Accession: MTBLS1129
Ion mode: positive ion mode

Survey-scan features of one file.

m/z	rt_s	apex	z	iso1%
535.359	423	9.4e3	2	101
805.027	423	8.9e3	2	89
283.179	423	6.7e3	-	-
294.687	423	5.7e3	2	48
442.388	423	5.6e3	-	-
290.664	424	2.7e4	2	30
282.673	424	2.1e4	2	31
294.189	424	1.3e4	1	22
552.331	424	1.0e4	2	49
554.334	424	8.4e3	2	68
528.918	424	6.7e3	-	-
303.191	424	6.5e3	2	53
291.650	424	6.2e3	-	-
546.897	424	5.5e3	-	-
631.330	424	2.5e4	1	24
323.638	424	1.4e4	1	18
625.315	424	1.4e4	-	-
512.416	424	1.3e4	1	29
592.346	424	9.0e3	1	40
311.163	424	8.0e3	2	30
626.305	424	7.7e3	1	28
315.649	424	5.7e3	2	44
324.144	424	4.9e3	-	-
600.403	424	8.1e3	1	29
614.340	424	7.1e3	-	-
467.300	425	6.8e3	-	-
735.416	425	6.1e3	1	41
332.625	425	6.0e3	-	-
473.346	425	6.1e3	-	-
468.391	425	1.0e4	1	26
355.281	425	7.6e3	1	30
429.320	426	7.9e3	1	26
229.139	427	4.9e3	-	-
339.288	427	1.0e4	1	27
385.292	427	6.9e3	-	-
475.281	427	9.2e3	-	-
441.298	427	5.3e3	-	-
273.646	428	1.4e4	2	31
503.245	428	7.9e3	-	-
297.240	428	4.9e3	-	-
530.323	428	3.6e4	1	22
490.329	428	1.5e4	1	22
367.320	428	1.3e4	1	25
531.320	428	8.3e3	-	-
508.572	428	8.0e3	-	-
437.776	428	5.4e3	-	-
221.120	428	2.2e4	2	27
487.237	428	9.9e3	1	36
367.199	428	7.8e3	1	23
238.222	428	7.1e3	-	-
193.117	428	5.9e3	-	-
219.210	429	1.8e4	-	-
351.250	429	1.7e4	1	17
348.242	429	1.4e4	2	43
430.209	429	7.8e3	1	20
255.232	429	6.0e3	-	-
293.177	429	5.4e3	-	-
294.671	429	3.1e4	2	35
488.359	429	2.2e4	-	-
550.624	429	1.9e4	-	-
458.802	429	9.0e3	2	55
634.336	429	7.5e3	1	40
204.623	429	5.7e3	-	-
334.205	429	5.5e3	-	-
197.173	429	1.6e4	-	-
450.303	430	5.5e3	-	-
706.525	430	5.4e3	1	39
605.549	431	6.0e3	-	-
143.959	431	6.8e3	-	-
341.178	432	3.1e4	1	20
325.199	432	5.8e3	1	34
285.221	433	1.1e4	-	-
359.151	433	9.7e3	1	22
253.652	433	9.3e3	2	25
828.549	433	8.8e3	1	48
778.533	433	8.8e3	1	39
388.393	433	8.0e3	1	29
751.395	433	7.6e3	1	39
867.541	433	6.5e3	1	45
265.166	433	5.0e3	-	-
461.234	433	3.2e4	1	20
485.302	433	2.7e4	2	52
300.288	433	1.2e4	1	20
448.317	433	1.2e4	-	-
804.549	433	1.1e4	1	37
377.266	433	9.5e3	1	28
488.538	433	8.7e3	-	-
467.938	433	7.7e3	-	-
534.301	433	7.1e3	1	42
969.596	433	6.8e3	1	48
261.643	433	6.2e3	-	-
567.275	433	5.6e3	-	-
477.313	433	4.9e3	2	57
263.237	434	3.0e4	-	-
197.118	434	1.8e4	2	22
355.283	434	1.7e4	-	-
522.248	434	1.6e4	1	33
429.780	434	1.5e4	2	48
245.224	434	1.5e4	-	-
312.325	434	1.3e4	1	19
484.250	434	1.0e4	-	-
832.581	434	8.5e3	-	-
392.290	434	8.0e3	-	-
762.589	434	6.5e3	-	-
502.258	434	6.2e3	1	24
450.325	434	5.6e3	1	25
263.234	434	2.9e4	-	-
445.268	434	1.8e4	1	19
439.235	434	1.1e4	1	27
530.357	434	1.8e4	1	25
733.403	435	8.6e3	1	38
463.239	435	7.9e3	-	-
441.781	435	5.1e3	-	-
401.267	435	3.5e4	1	21
533.379	435	1.6e4	-	-
274.673	435	8.8e3	-	-
287.236	435	8.6e3	-	-
209.119	435	1.5e4	2	29
496.339	436	6.2e3	-	-
564.262	436	6.1e3	-	-
485.112	436	1.5e4	1	39
445.121	436	5.1e3	1	40
548.295	436	1.5e4	1	23
282.635	436	7.4e3	-	-
282.277	436	5.7e3	-	-
317.177	437	2.5e4	1	18
197.172	437	1.7e4	-	-
335.151	437	1.5e4	1	20
125.083	437	9.1e3	-	-
301.199	437	6.8e3	1	30
751.411	438	1.1e4	-	-
340.393	439	5.6e3	-	-
514.327	439	1.7e4	-	-
493.341	439	3.2e4	-	-
494.350	439	7.6e3	-	-
442.790	439	4.9e3	-	-
207.105	439	6.9e3	2	29
746.593	439	5.5e3	-	-
523.190	439	5.5e3	-	-
534.389	439	5.4e3	1	27
319.193	440	2.9e4	1	17
551.397	440	2.2e4	2	68
366.270	440	2.1e4	2	59
423.259	440	2.1e4	1	34
189.130	440	1.8e4	2	41
456.227	440	1.8e4	1	22
206.106	440	1.7e4	2	25
393.231	440	1.5e4	1	27
411.203	440	1.3e4	1	27
383.245	440	9.9e3	2	50
539.162	440	8.4e3	1	43
360.221	440	7.0e3	-	-
507.220	440	5.7e3	-	-
536.408	440	1.6e4	-	-
265.250	440	1.1e4	-	-
576.906	440	6.9e3	1	23
461.219	440	5.6e3	1	31
281.247	440	5.0e3	-	-
548.404	440	7.7e3	2	44
399.261	440	5.0e3	-	-
427.286	441	1.9e4	1	23
746.577	441	5.6e3	-	-
494.316	441	4.9e3	-	-
326.305	442	2.1e4	1	21
348.284	442	5.4e3	-	-
142.981	443	6.4e3	-	-
299.256	443	5.5e3	-	-
184.984	443	8.6e3	-	-
428.336	444	5.2e3	1	32
143.958	444	6.9e3	-	-
496.338	444	9.6e3	1	20
751.395	444	7.7e3	1	40
217.104	444	6.9e3	-	-
478.328	445	7.0e3	-	-
215.092	445	5.5e3	-	-
185.115	445	6.3e3	-	-
229.142	445	5.6e3	-	-
493.331	446	2.5e4	-	-
514.329	446	1.4e4	-	-
369.184	446	6.9e3	-	-
494.353	446	6.7e3	-	-
538.385	446	1.2e4	1	23
308.190	446	6.8e3	1	18
326.164	446	5.4e3	-	-
560.372	446	5.2e3	-	-
371.265	446	7.2e3	-	-
762.602	447	9.7e3	-	-
536.409	447	1.1e4	-	-
351.219	448	2.0e4	1	30
518.360	448	1.3e4	1	27
513.339	448	1.3e4	-	-
293.225	448	1.2e4	1	22
383.166	448	8.8e3	1	26
329.577	448	8.8e3	-	-
435.180	448	7.5e3	1	25
830.559	448	7.0e3	-	-
508.383	448	6.9e3	-	-
480.343	448	8.9e3	1	22
305.246	449	1.7e4	-	-
562.423	449	8.5e3	1	28
679.417	450	7.3e3	1	41
354.286	450	4.9e3	-	-
325.272	450	4.9e3	-	-
343.285	450	1.4e4	1	14
149.081	450	4.9e3	-	-
241.885	450	9.0e3	-	-
310.309	450	7.7e3	-	-
151.033	450	7.5e3	-	-
77.038	450	5.8e3	-	-
280.095	450	5.3e3	-	-
665.466	451	6.9e3	-	-
229.139	451	5.7e3	-	-
256.263	451	2.3e4	-	-
744.591	451	7.7e3	-	-
427.287	451	1.4e4	-	-
381.299	452	1.2e4	-	-
403.282	452	7.5e3	-	-
469.320	452	6.3e3	-	-
299.195	452	5.9e3	-	-
309.147	452	5.1e3	-	-
352.177	452	3.3e4	1	19
311.150	452	3.1e4	1	21
255.232	452	1.7e4	-	-
334.204	452	1.3e4	-	-
293.179	452	1.2e4	-	-
318.225	452	1.2e4	1	26
469.312	452	7.1e3	1	20
350.177	452	4.9e3	-	-
484.438	453	1.5e4	1	29
455.179	453	1.7e4	1	24
368.198	453	1.5e4	2	44
735.676	453	1.1e4	-	-
159.076	453	1.0e4	-	-
714.737	453	8.7e3	-	-
473.416	453	6.4e3	-	-
753.363	453	5.5e3	1	34
510.452	454	3.1e4	1	28
721.185	454	1.1e4	-	-
377.182	454	9.6e3	-	-
804.399	454	6.4e3	1	48
599.503	455	6.4e3	1	46
343.788	455	5.9e3	-	-
235.169	455	3.2e4	1	19
259.170	455	3.2e4	-	-
327.215	455	2.6e4	1	33
118.064	455	2.5e4	-	-
717.683	455	2.5e4	-	-
766.571	455	2.3e4	1	30
669.416	455	1.7e4	1	37
603.533	455	1.3e4	1	33
627.533	455	1.2e4	1	38
605.550	455	1.1e4	1	40
802.534	455	9.9e3	-	-
245.224	455	9.8e3	-	-
675.434	455	9.3e3	1	46
203.179	455	8.9e3	-	-
128.061	455	8.6e3	-	-
115.053	455	8.5e3	-	-
223.167	455	8.3e3	-	-
131.084	455	7.3e3	-	-
365.157	455	7.0e3	-	-
135.116	455	7.0e3	-	-
633.518	455	6.5e3	-	-
740.553	455	6.5e3	-	-
209.152	455	6.4e3	-	-
796.589	455	6.2e3	-	-
666.480	455	6.2e3	-	-
171.116	455	6.0e3	-	-
739.393	455	5.8e3	-	-
575.504	455	5.8e3	-	-
723.493	455	5.7e3	-	-
163.147	455	5.7e3	-	-
191.178	455	5.7e3	-	-
601.518	455	5.2e3	1	30
189.126	455	4.9e3	-	-
161.094	455	4.9e3	-	-
712.450	455	4.9e3	-	-
359.166	455	2.3e4	1	17
788.617	455	1.9e4	1	32
207.136	455	1.8e4	-	-
687.388	455	1.5e4	1	44
744.588	455	1.4e4	-	-
850.551	455	1.4e4	1	37
782.849	455	1.2e4	-	-
813.682	455	9.9e3	1	47
417.198	455	8.2e3	1	19
724.518	455	7.5e3	-	-
185.130	455	7.4e3	-	-
177.163	455	7.1e3	-	-
121.100	455	7.0e3	-	-
249.185	455	7.0e3	-	-
592.468	455	6.9e3	1	33
755.373	455	5.8e3	1	38
271.279	455	5.5e3	-	-
848.541	455	5.4e3	1	31
730.538	456	3.1e4	1	33
270.279	456	3.1e4	-	-
746.593	456	1.4e4	1	40
812.607	456	8.2e3	-	-
411.181	456	8.1e3	1	23
835.664	456	8.0e3	-	-
480.344	456	1.7e4	1	23
734.564	456	9.4e3	-	-
282.277	457	3.3e4	1	19
425.286	457	1.2e4	1	21
229.139	458	6.5e3	-	-
407.314	458	5.5e3	-	-
733.555	459	5.1e3	-	-
385.179	459	5.3e3	-	-
387.181	459	2.3e4	1	20
369.208	459	1.6e4	-	-
217.104	459	6.5e3	-	-
375.227	460	3.0e4	1	20
343.285	461	1.1e4	2	47
344.239	461	8.3e3	-	-
770.608	461	7.4e3	-	-
319.193	461	3.1e4	1	17
850.552	461	2.9e4	1	39
834.593	461	2.7e4	-	-
161.131	461	1.1e4	-	-
546.485	461	1.1e4	1	43
666.481	461	9.9e3	1	30
725.830	461	9.4e3	-	-
577.519	461	8.8e3	-	-
207.172	461	8.1e3	-	-
179.141	461	7.8e3	-	-
259.242	461	7.1e3	-	-
846.525	461	6.9e3	1	38
360.221	461	6.7e3	-	-
818.598	461	6.4e3	-	-
341.161	461	6.4e3	-	-
764.545	461	5.6e3	-	-
119.084	461	5.5e3	-	-
824.551	461	5.3e3	-	-
165.126	461	5.2e3	-	-
303.216	461	5.0e3	-	-
575.500	461	4.9e3	-	-
854.564	461	3.1e4	1	39
335.165	461	2.3e4	1	24
802.533	461	2.0e4	-	-
794.588	461	1.7e4	1	28
790.559	461	1.6e4	1	31
798.540	461	1.6e4	1	16
835.661	461	1.5e4	1	48
856.577	461	1.4e4	1	28
175.146	461	1.3e4	-	-
792.581	461	1.2e4	-	-
393.198	461	1.2e4	1	19
728.517	461	1.1e4	1	40
848.541	461	1.1e4	1	32
723.494	461	1.1e4	-	-
707.377	461	1.1e4	-	-
639.390	461	1.0e4	1	37
583.323	461	9.9e3	1	30
189.163	461	9.8e3	-	-
876.570	461	9.5e3	1	45
724.510	461	8.8e3	-	-
193.158	461	8.4e3	-	-
163.147	461	8.4e3	-	-
149.131	461	8.3e3	-	-
437.194	461	8.2e3	-	-
700.486	461	8.2e3	1	31
147.115	461	8.1e3	-	-
133.100	461	7.4e3	-	-
259.239	461	7.1e3	-	-
614.454	461	6.7e3	1	31
565.313	461	6.7e3	-	-
465.234	461	6.5e3	-	-
745.593	461	6.3e3	-	-
872.541	461	6.2e3	1	32
734.585	461	6.2e3	-	-
793.555	461	6.1e3	-	-
599.501	461	5.9e3	-	-
814.570	461	5.8e3	-	-
718.573	461	5.6e3	1	66
135.117	461	5.5e3	-	-
641.378	461	5.5e3	-	-
803.517	461	5.3e3	-	-
461.187	461	5.2e3	-	-
812.555	462	1.6e4	1	37
740.551	462	1.3e4	-	-
816.586	462	8.8e3	1	44
742.531	462	8.8e3	-	-
820.516	462	8.4e3	1	39
344.244	462	8.0e3	-	-
836.656	462	7.2e3	-	-
772.609	462	6.0e3	-	-
425.214	462	5.9e3	-	-
359.241	462	5.3e3	-	-
822.528	462	5.1e3	1	37
414.270	462	4.9e3	-	-
623.315	462	1.7e4	1	30
379.283	462	1.5e4	-	-
362.237	462	5.0e3	-	-
283.261	463	1.1e4	-	-
441.251	463	1.1e4	1	21
376.273	463	5.8e3	2	49
247.241	463	2.9e4	1	17
379.279	463	1.4e4	-	-
407.315	463	2.8e4	1	23
